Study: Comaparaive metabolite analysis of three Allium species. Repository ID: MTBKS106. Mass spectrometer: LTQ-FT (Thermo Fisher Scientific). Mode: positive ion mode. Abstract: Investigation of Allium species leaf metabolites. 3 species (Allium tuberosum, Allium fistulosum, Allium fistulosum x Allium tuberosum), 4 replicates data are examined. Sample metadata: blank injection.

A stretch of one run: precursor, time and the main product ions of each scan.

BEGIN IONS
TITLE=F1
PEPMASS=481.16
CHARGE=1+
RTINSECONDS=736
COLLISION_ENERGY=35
440.00 100
462.98 26
445.99 24
463.85 21
452.95 18
318.86 14
465.91 12
434.86 11
480.79 10
371.86 8
435.64 8
424.85 7
457.95 6
440.96 6
223.87 6
406.82 6
396.30 5
436.28 5
END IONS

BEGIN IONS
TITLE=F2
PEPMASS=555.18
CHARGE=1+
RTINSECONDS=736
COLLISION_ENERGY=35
371.94 100
371.04 95
537.19 28
536.35 25
356.14 17
508.97 17
539.79 14
408.82 13
483.12 13
519.30 10
354.90 10
520.11 10
457.92 9
527.19 7
268.59 7
511.21 7
525.89 7
508.16 7
END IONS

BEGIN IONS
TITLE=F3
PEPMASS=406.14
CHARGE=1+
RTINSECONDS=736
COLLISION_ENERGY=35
364.88 100
316.85 39
391.01 25
387.83 20
390.11 17
364.22 16
382.30 16
362.95 16
316.11 14
383.64 13
392.73 12
362.12 10
308.33 9
173.08 8
377.87 6
295.21 6
401.47 5
333.12 4
END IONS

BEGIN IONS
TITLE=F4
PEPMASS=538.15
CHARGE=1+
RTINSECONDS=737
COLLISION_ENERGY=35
470.07 100
519.98 87
445.96 64
491.66 42
523.72 42
520.89 42
474.92 30
281.18 28
478.04 27
510.50 27
503.84 24
367.78 21
294.95 20
522.87 19
495.18 19
444.20 15
504.86 14
300.76 14
END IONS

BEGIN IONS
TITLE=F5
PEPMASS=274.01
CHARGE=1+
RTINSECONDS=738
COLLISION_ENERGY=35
256.18 100
255.34 93
217.21 48
232.99 47
149.19 35
201.27 31
246.05 29
230.09 24
163.22 17
203.34 17
175.07 14
247.88 14
218.06 14
145.19 14
245.17 13
253.42 13
109.17 13
199.13 13
END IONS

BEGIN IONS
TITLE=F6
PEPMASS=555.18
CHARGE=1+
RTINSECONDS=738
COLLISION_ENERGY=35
372.04 100
371.07 65
537.34 24
519.94 20
508.69 15
356.07 14
539.64 13
536.69 11
467.14 6
408.98 6
354.93 6
516.67 6
457.44 6
509.39 6
514.46 4
542.68 4
407.20 4
266.88 4
END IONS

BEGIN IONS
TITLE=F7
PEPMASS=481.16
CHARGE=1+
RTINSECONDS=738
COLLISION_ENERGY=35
439.99 100
463.71 29
463.09 18
434.77 15
446.16 10
149.12 7
435.77 6
437.88 6
461.81 5
371.86 5
452.53 5
318.77 5
445.26 4
436.81 4
297.96 4
438.59 4
458.44 4
449.27 4
END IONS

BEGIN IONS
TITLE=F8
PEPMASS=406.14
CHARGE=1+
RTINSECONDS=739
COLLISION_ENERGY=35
364.84 100
316.94 89
390.97 33
382.73 26
315.87 24
396.78 23
389.87 22
361.92 15
370.08 13
362.69 13
388.25 12
377.86 12
359.78 11
318.02 10
342.17 9
254.45 8
385.47 8
378.73 7
END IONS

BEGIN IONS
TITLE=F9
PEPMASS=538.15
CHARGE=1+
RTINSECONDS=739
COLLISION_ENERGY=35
471.69 100
491.98 59
521.03 44
504.87 43
283.12 39
520.18 38
522.36 31
496.83 27
280.96 26
502.00 24
223.19 21
523.28 19
484.82 17
462.88 17
493.87 16
509.97 14
495.90 14
281.99 13
END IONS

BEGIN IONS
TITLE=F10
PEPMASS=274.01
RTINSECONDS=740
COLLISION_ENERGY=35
255.28 100
232.88 95
256.12 85
246.07 68
229.79 55
201.12 52
217.26 47
203.23 43
230.83 42
245.19 35
246.96 31
175.35 30
199.68 24
149.26 24
177.25 22
135.76 22
163.18 20
267.06 20
END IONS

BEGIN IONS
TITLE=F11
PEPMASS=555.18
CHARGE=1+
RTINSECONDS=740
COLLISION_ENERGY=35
372.07 100
371.05 83
519.86 41
356.10 33
536.85 32
548.66 29
508.86 29
536.18 18
519.25 17
534.02 14
409.00 14
539.79 14
530.55 13
511.69 13
452.06 11
526.83 10
408.34 10
459.09 9
END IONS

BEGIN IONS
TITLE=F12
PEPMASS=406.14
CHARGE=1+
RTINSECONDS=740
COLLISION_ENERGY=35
364.93 100
382.62 25
390.74 16
316.96 15
377.96 12
360.01 11
316.35 8
386.36 7
387.96 7
361.87 6
366.44 5
362.96 5
345.09 4
290.17 3
313.91 3
293.02 3
391.68 3
331.31 2
END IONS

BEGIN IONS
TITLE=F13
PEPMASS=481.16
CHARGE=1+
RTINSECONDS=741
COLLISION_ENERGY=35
440.00 100
463.14 45
463.88 11
456.97 11
446.00 8
435.74 8
437.06 8
457.77 7
434.89 7
408.71 6
372.11 5
318.88 5
439.39 5
297.33 5
423.07 5
465.78 5
480.80 4
452.77 4
END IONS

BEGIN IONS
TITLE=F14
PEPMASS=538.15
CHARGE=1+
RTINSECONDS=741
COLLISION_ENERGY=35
520.96 100
519.90 74
392.90 44
491.93 41
488.74 35
281.18 35
502.27 30
503.37 28
469.91 28
523.66 27
505.18 26
283.04 22
195.23 20
498.39 20
295.31 20
228.68 17
493.70 15
505.86 15
END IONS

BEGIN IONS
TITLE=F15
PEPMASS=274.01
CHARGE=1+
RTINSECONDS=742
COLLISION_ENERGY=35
256.04 100
255.16 98
203.27 74
199.14 62
228.20 57
246.95 57
163.24 56
245.95 55
230.87 55
229.86 54
217.29 49
201.52 48
232.98 44
191.00 28
177.33 25
149.33 25
188.97 24
145.27 22
END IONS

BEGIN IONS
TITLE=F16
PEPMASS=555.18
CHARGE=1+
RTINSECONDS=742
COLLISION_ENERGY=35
371.93 100
370.84 37
519.92 26
356.19 26
539.55 22
508.46 15
458.45 10
355.47 10
513.69 8
536.89 8
461.78 7
408.91 7
538.36 7
537.69 7
542.60 6
536.16 6
436.94 6
509.48 5
END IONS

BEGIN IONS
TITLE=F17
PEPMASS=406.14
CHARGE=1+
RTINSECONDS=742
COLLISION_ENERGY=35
364.70 100
316.79 27
382.33 12
387.75 12
316.03 10
361.95 9
314.88 8
390.87 7
382.95 7
219.01 7
362.93 6
397.74 6
377.21 6
358.71 6
319.88 5
337.02 5
368.07 4
359.98 4
END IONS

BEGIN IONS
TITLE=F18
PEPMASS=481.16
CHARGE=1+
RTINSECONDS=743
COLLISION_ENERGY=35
439.93 100
463.61 73
445.97 33
434.76 30
435.74 18
372.02 18
462.87 12
453.60 11
365.20 7
465.95 7
462.21 6
466.66 6
371.21 6
457.74 6
298.14 5
333.10 5
454.53 5
417.32 5
END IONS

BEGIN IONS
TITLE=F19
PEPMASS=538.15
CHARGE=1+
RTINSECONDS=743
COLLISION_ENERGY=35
491.85 100
520.04 83
520.89 76
523.86 52
493.83 46
472.04 39
283.04 29
481.22 27
504.31 25
223.15 23
446.17 22
452.29 22
510.47 22
386.13 22
505.06 19
521.52 19
392.85 18
425.42 18
END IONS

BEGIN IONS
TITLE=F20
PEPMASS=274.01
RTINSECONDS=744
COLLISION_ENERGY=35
255.31 100
246.00 50
256.13 44
233.03 35
246.99 34
230.95 31
202.18 29
232.10 28
217.13 24
191.38 24
259.07 21
203.35 18
229.96 14
189.11 13
163.07 12
199.24 11
247.98 11
213.16 11
END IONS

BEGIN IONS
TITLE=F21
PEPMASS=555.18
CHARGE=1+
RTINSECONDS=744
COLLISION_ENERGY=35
371.95 100
370.95 33
537.00 33
408.87 27
539.75 17
519.99 17
508.79 14
356.06 14
452.07 10
511.55 8
542.84 8
519.19 7
512.87 7
354.89 7
534.11 6
526.58 6
543.48 5
548.60 5
END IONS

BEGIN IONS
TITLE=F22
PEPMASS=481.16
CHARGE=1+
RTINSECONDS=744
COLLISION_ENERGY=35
439.92 100
463.56 34
434.78 19
446.03 18
462.76 16
465.95 9
371.91 8
452.78 8
456.93 7
457.85 6
444.96 5
435.77 5
451.06 5
222.90 4
460.57 4
371.04 4
318.80 4
437.06 3
END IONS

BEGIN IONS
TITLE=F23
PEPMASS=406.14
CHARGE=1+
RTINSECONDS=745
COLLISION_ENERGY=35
364.95 100
316.92 46
382.27 32
387.21 26
388.17 17
362.77 15
361.89 14
391.84 13
315.97 13
334.95 10
351.69 9
389.02 8
390.81 8
346.03 8
269.74 8
343.89 7
367.83 7
377.96 6
END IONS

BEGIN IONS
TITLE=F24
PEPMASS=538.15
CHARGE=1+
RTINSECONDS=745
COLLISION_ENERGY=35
519.99 100
471.45 66
491.61 40
281.17 39
446.22 36
283.14 25
504.74 22
480.93 20
492.79 16
520.99 15
224.29 15
497.72 14
509.80 13
488.13 12
282.13 12
530.31 11
523.82 11
355.85 11
END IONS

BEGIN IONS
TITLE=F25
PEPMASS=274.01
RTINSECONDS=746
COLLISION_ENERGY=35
255.29 100
233.04 91
232.02 70
256.06 67
201.33 54
203.23 53
217.25 52
218.10 49
227.97 39
271.85 37
229.86 35
250.70 34
202.27 33
231.31 31
258.95 30
233.87 30
135.16 28
161.23 26
END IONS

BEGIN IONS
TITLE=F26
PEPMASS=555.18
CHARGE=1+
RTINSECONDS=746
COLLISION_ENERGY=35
372.04 100
370.96 43
536.67 25
519.82 24
356.06 20
537.51 20
539.75 16
526.48 14
355.38 10
508.83 9
542.76 6
534.96 6
498.95 6
268.11 5
417.32 4
408.85 4
466.85 4
517.01 4
END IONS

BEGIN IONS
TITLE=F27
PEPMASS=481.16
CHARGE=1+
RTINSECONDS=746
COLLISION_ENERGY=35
439.97 100
462.98 25
446.08 23
434.85 22
463.85 20
166.98 9
466.11 7
372.22 7
390.88 6
437.88 6
370.70 6
435.87 5
318.98 5
445.45 5
391.86 5
457.69 4
477.95 4
337.22 4
END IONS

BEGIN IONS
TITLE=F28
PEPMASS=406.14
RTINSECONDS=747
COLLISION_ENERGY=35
364.92 100
316.87 75
382.51 48
390.84 30
362.59 30
388.02 26
316.06 19
369.84 16
355.12 10
359.93 10
278.07 7
379.79 7
360.68 6
349.58 6
343.63 6
383.20 5
377.93 4
299.64 4
END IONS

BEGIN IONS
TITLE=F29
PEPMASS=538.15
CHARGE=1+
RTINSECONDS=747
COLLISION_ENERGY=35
519.90 100
520.76 88
491.63 66
523.55 40
446.04 39
474.11 38
281.20 27
504.75 25
462.66 22
283.02 22
375.21 20
282.26 17
528.74 17
380.39 16
223.17 14
492.78 14
529.95 12
300.83 12
END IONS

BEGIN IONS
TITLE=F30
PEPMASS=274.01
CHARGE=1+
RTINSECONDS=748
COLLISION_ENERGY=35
255.18 100
256.12 52
245.85 46
230.86 43
217.10 40
231.89 33
203.28 30
177.28 28
232.78 27
218.19 22
201.92 20
135.00 20
149.00 20
163.29 19
248.02 17
253.53 17
229.73 16
210.17 16
END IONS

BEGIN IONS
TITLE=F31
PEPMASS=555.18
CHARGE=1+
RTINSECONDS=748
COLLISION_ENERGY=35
372.01 100
370.98 76
536.91 29
519.97 24
408.68 21
508.94 21
538.11 18
356.11 17
534.20 16
355.09 14
535.48 13
539.45 12
540.31 11
548.48 11
333.94 11
504.50 11
530.80 10
543.05 9
END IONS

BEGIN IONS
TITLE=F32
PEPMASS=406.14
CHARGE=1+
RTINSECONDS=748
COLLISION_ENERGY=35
364.93 100
316.82 51
382.49 35
387.93 19
361.75 15
378.88 15
391.02 15
397.88 14
363.72 12
327.07 9
370.10 9
359.88 9
362.89 8
332.00 8
384.40 7
389.69 7
294.88 7
405.76 6
END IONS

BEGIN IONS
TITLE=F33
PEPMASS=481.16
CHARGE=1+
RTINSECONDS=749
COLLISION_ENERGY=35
439.88 100
463.30 45
445.95 33
434.90 10
372.01 8
453.80 7
149.10 6
282.06 6
440.89 6
457.55 5
436.90 5
435.65 5
472.12 5
452.60 4
465.82 4
437.92 4
380.48 4
393.93 3
END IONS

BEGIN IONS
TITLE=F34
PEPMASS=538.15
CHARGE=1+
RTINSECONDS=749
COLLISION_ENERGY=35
520.04 100
469.92 54
462.61 51
451.88 44
520.78 42
281.17 40
445.99 40
510.74 39
465.72 32
524.21 30
506.35 30
521.41 30
371.76 26
444.18 24
509.11 24
417.92 23
503.05 23
492.59 23
END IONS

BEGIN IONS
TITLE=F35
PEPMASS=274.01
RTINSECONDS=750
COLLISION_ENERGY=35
246.09 100
232.83 89
229.96 89
256.12 81
246.92 55
255.48 51
202.13 39
163.03 37
258.64 29
254.63 27
231.87 26
248.17 24
272.20 24
210.08 23
218.14 21
233.89 19
244.44 19
201.25 18
END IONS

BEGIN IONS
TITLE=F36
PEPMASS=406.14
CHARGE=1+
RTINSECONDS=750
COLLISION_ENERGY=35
364.86 100
316.73 87
382.69 26
346.12 23
390.94 19
388.98 17
359.93 15
361.96 14
196.22 12
388.09 11
342.01 11
391.97 9
377.47 9
380.92 9
374.10 7
294.10 6
297.25 6
264.97 6
END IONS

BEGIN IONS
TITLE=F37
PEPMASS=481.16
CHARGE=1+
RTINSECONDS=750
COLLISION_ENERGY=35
440.00 100
463.34 25
434.77 22
445.99 15
435.80 12
462.60 11
223.10 9
457.68 8
467.00 8
445.32 8
463.95 6
452.91 6
466.02 5
457.06 5
453.85 5
438.93 5
391.59 5
406.93 4
END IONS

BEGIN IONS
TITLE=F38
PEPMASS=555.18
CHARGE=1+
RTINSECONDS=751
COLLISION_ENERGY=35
371.95 100
370.81 48
537.23 21
520.05 14
408.91 13
356.19 12
511.94 11
539.83 10
542.81 10
355.09 9
508.75 8
529.24 8
517.26 7
458.20 6
427.67 6
535.33 6
530.21 5
423.55 4
END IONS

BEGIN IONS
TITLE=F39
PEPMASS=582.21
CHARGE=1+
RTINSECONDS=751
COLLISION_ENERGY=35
370.89 100
355.15 28
518.95 8
223.13 5
267.04 4
281.08 4
451.87 3
207.09 3
END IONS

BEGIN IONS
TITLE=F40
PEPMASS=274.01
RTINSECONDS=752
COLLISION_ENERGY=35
255.42 100
256.24 93
232.85 77
246.04 58
246.98 48
230.95 38
232.12 30
228.28 30
177.30 30
230.13 30
265.08 29
271.91 26
203.42 24
202.22 21
149.10 20
205.17 20
189.24 18
266.21 16
END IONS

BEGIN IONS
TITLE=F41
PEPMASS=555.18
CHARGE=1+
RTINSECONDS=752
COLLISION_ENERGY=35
371.92 100
370.88 65
519.88 31
537.36 25
536.53 17
539.67 17
356.14 15
355.17 14
508.82 12
533.18 11
427.31 10
475.32 9
408.95 8
267.83 7
543.22 6
548.73 6
223.17 6
467.19 5
END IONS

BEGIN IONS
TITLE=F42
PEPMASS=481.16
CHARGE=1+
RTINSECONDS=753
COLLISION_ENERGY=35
439.93 100
463.59 32
445.98 23
462.46 15
371.89 9
318.77 9
452.88 8
296.96 7
435.56 6
389.14 5
457.27 4
454.15 4
406.96 4
425.07 4
434.53 4
370.82 4
464.99 4
466.29 4
END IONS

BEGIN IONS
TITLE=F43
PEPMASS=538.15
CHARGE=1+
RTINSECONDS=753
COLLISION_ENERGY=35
520.05 100
489.30 60
283.06 53
521.06 39
499.96 38
491.98 35
471.52 32
523.20 30
311.97 30
505.03 27
380.18 24
371.05 24
445.83 22
474.34 21
297.00 20
417.20 19
516.41 19
524.21 19
END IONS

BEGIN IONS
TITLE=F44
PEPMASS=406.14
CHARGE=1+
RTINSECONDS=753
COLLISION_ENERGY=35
364.83 100
316.73 36
382.86 21
391.89 12
361.04 11
327.10 7
390.98 7
381.02 7
359.97 6
389.41 6
362.62 6
315.93 5
387.75 5
305.99 5
323.97 5
381.93 4
295.99 4
246.25 4
END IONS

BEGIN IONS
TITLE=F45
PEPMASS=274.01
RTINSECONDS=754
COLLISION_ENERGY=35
255.18 100
256.09 73
232.94 72
246.01 69
217.14 66
203.24 55
201.10 44
189.24 41
202.04 35
232.03 35
246.85 32
109.12 30
163.03 29
229.45 29
149.12 26
191.34 26
250.93 25
230.12 22
END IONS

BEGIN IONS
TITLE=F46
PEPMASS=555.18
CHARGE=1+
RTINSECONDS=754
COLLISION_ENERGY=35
371.97 100
371.14 89
537.06 24
519.91 24
508.74 20
510.16 18
356.15 18
408.85 15
539.76 13
447.27 13
535.96 13
519.12 11
268.12 9
355.10 8
467.58 8
446.26 6
481.92 6
364.13 6
END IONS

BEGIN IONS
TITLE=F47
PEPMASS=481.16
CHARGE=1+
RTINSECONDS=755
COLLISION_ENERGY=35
440.04 100
463.88 27
446.05 15
463.17 14
435.59 13
434.62 12
318.93 8
406.77 6
223.06 5
390.66 5
436.58 4
452.87 4
465.88 4
332.29 4
462.33 3
264.39 3
296.47 3
253.19 3
END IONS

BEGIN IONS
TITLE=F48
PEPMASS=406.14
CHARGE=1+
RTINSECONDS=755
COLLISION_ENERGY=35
364.79 100
382.63 43
316.80 36
359.78 18
362.82 11
305.88 8
361.72 8
391.03 6
388.15 6
375.07 6
403.05 6
377.38 6
315.62 6
289.09 5
332.16 5
378.10 4
325.67 4
350.05 4
END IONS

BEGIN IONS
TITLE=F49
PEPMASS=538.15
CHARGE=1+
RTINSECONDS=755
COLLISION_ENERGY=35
283.04 100
523.96 64
496.74 63
520.27 53
282.19 51
491.95 51
281.14 43
519.24 32
520.95 30
522.50 28
492.78 27
417.38 25
465.46 24
380.05 21
297.14 20
298.54 20
375.29 19
523.28 16
END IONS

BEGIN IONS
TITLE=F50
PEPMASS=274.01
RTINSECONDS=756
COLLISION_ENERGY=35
255.21 100
256.14 96
230.09 51
230.98 42
217.32 40
202.85 34
232.22 33
232.96 30
229.18 27
252.87 24
246.83 22
258.73 21
201.35 20
233.96 20
163.27 19
228.24 18
177.31 17
214.98 17
END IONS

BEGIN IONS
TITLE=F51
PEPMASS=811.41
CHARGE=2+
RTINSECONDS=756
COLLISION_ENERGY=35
736.58 100
680.10 53
788.11 22
737.48 17
1164.52 15
722.60 15
1165.52 9
666.52 9
681.14 8
665.80 8
1221.64 7
793.06 7
1065.61 6
801.76 6
793.93 5
789.14 5
727.69 5
1166.58 4
END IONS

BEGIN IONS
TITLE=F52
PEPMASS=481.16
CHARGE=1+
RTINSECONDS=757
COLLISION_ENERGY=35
439.87 100
463.78 31
445.95 28
463.01 25
434.77 11
297.64 8
372.14 8
435.82 8
464.94 6
222.95 6
318.95 5
371.29 5
456.90 5
337.30 5
452.82 5
457.51 5
298.30 4
465.96 4
END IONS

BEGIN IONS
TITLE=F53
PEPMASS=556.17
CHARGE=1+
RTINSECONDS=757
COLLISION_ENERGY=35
373.06 100
537.90 57
370.96 37
357.09 29
538.66 27
492.90 22
372.06 20
355.12 20
532.23 15
520.94 15
513.82 14
509.64 14
544.58 14
356.11 11
520.17 11
500.93 10
528.06 10
539.87 8
END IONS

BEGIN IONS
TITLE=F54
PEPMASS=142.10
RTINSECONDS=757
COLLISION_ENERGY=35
98.02 100
113.96 7
END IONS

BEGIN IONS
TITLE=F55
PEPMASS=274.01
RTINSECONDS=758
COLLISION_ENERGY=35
256.10 100
232.90 96
246.10 83
255.15 39
229.89 38
202.04 30
217.15 25
163.20 24
246.85 22
203.24 20
258.87 15
218.22 14
105.39 14
228.24 13
192.15 13
161.28 12
200.71 12
177.20 11
END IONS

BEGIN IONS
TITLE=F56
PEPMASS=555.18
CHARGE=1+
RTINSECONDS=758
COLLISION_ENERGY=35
372.00 100
370.94 75
519.65 37
356.08 30
536.73 27
537.53 24
508.59 18
535.89 15
539.70 14
509.82 13
495.78 13
408.99 12
354.90 12
499.06 11
520.62 10
546.27 10
396.39 10
458.16 9
END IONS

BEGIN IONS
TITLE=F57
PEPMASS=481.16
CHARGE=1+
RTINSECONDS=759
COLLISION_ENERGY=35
439.93 100
463.87 33
446.11 19
463.10 15
435.38 14
457.69 11
469.43 9
371.90 8
434.61 7
371.21 6
224.13 5
465.95 5
437.70 5
464.96 5
318.74 4
462.01 4
436.33 4
445.51 3
END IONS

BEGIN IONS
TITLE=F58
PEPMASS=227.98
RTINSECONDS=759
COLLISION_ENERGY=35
186.96 100
209.80 30
205.02 22
128.11 18
95.17 17
97.15 16
200.13 15
109.25 14
88.21 13
227.94 13
81.21 12
102.29 11
211.06 11
130.29 10
165.13 10
144.35 10
183.94 10
170.07 8
END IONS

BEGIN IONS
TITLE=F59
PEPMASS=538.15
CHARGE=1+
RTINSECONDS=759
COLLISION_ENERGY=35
491.62 100
519.77 79
520.80 67
281.12 64
516.82 62
522.61 51
496.95 50
514.64 48
424.74 41
505.05 37
298.90 27
529.78 27
462.10 22
494.30 21
283.00 21
492.69 21
281.97 20
509.64 19
END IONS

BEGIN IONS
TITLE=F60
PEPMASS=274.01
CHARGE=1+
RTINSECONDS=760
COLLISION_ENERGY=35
232.86 100
256.09 73
255.14 72
246.05 62
227.72 36
175.07 34
229.65 34
198.93 22
163.29 22
201.33 21
218.11 21
233.85 20
149.05 19
248.03 18
189.15 18
215.31 18
231.11 17
203.33 16
END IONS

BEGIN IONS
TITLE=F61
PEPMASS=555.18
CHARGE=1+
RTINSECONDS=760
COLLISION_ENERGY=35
371.98 100
370.95 48
536.73 20
519.87 15
356.06 15
508.73 13
537.62 11
539.82 11
408.88 10
548.03 8
518.80 8
543.07 7
535.26 6
540.85 6
515.35 5
355.20 5
424.36 5
524.76 4
END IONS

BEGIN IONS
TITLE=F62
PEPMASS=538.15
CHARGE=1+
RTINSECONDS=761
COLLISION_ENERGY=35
520.98 100
520.08 96
491.69 84
281.17 69
470.03 65
496.88 60
446.05 53
510.99 40
408.35 34
528.69 31
282.54 28
378.90 25
509.35 20
320.14 19
382.89 17
501.06 17
438.99 16
300.87 16
END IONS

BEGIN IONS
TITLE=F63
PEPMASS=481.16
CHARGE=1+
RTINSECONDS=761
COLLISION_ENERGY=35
439.92 100
463.09 22
434.81 19
463.83 16
446.09 16
372.00 10
452.81 9
445.38 9
465.97 8
222.95 6
318.95 6
456.60 6
457.67 6
462.10 4
245.30 4
435.85 4
440.82 4
412.66 3
END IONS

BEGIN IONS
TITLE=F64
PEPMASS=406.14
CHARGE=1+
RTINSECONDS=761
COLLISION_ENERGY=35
364.80 100
316.86 32
362.84 26
387.46 24
391.04 23
388.99 19
382.63 19
361.69 12
388.13 9
350.96 8
318.86 7
389.97 6
397.93 6
260.70 5
271.84 4
315.82 4
308.37 3
375.97 3
END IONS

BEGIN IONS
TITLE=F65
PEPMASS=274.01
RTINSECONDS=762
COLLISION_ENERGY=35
233.01 100
255.27 66
256.08 62
231.01 58
246.04 50
217.24 29
230.06 27
246.83 25
228.08 25
189.09 24
218.41 19
149.08 19
221.42 18
231.94 18
229.06 18
183.91 18
259.01 17
202.12 16
END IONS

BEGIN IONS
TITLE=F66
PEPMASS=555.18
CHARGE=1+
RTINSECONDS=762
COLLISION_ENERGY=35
371.94 100
370.89 88
520.04 47
508.67 25
539.78 24
537.40 22
519.24 22
536.76 20
548.41 20
511.70 18
356.12 17
354.98 17
531.48 16
427.11 14
509.92 13
452.66 12
538.34 10
482.71 8
END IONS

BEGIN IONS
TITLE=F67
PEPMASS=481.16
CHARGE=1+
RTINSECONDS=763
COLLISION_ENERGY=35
440.02 100
463.25 45
446.04 25
434.86 21
372.00 13
445.35 11
297.83 7
435.74 7
438.99 6
452.79 6
224.21 5
457.52 5
441.18 4
464.05 4
257.11 3
448.68 3
443.17 3
465.80 3
END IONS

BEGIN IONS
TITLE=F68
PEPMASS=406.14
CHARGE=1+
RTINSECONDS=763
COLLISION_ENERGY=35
364.80 100
382.67 38
316.82 22
369.72 17
362.87 14
391.06 11
394.50 10
335.00 9
360.92 7
390.26 6
366.05 6
294.87 6
347.65 6
328.14 6
378.82 5
277.07 5
348.53 5
359.77 4
END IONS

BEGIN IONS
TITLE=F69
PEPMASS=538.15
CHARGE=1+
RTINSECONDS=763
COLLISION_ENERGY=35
520.78 100
519.78 71
471.01 35
503.33 30
283.38 29
378.72 26
281.15 25
448.82 24
471.63 23
298.59 23
505.07 20
257.18 18
496.89 18
469.79 17
491.96 16
446.13 14
358.17 14
377.55 14
END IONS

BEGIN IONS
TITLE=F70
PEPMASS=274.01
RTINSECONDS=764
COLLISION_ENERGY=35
255.49 100
233.01 55
256.27 42
245.72 27
230.01 25
217.09 23
246.75 21
259.11 20
201.21 20
162.90 19
231.07 17
177.38 14
148.93 14
228.05 13
229.39 13
190.82 13
253.92 12
250.75 10
END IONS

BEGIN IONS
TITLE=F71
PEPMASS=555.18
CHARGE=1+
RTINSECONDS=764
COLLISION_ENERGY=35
372.02 100
370.99 55
356.16 51
519.84 47
537.39 24
539.71 24
536.70 21
459.08 19
508.72 19
408.90 17
468.89 17
355.19 13
540.77 10
256.50 9
482.34 7
516.01 7
514.15 7
519.23 7
END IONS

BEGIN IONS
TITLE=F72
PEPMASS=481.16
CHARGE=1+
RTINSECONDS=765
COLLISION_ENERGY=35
439.84 100
463.63 46
457.25 20
434.81 14
445.37 14
446.08 12
223.99 8
372.02 8
452.85 7
440.63 6
408.13 6
465.98 5
435.63 5
462.75 5
370.99 4
415.73 4
436.28 4
253.98 4
END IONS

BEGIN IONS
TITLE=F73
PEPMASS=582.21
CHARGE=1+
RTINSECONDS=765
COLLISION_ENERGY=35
371.03 100
355.04 32
518.78 12
223.05 6
267.04 5
281.15 4
451.90 3
207.15 3
297.04 3
444.84 2
END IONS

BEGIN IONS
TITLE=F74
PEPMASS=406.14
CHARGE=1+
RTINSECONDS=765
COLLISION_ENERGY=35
364.84 100
316.93 30
388.06 23
362.45 22
390.49 19
382.57 18
391.09 16
360.12 13
395.65 12
276.92 11
363.22 10
369.79 10
227.99 9
310.05 8
243.07 8
308.02 8
369.00 7
406.14 6
END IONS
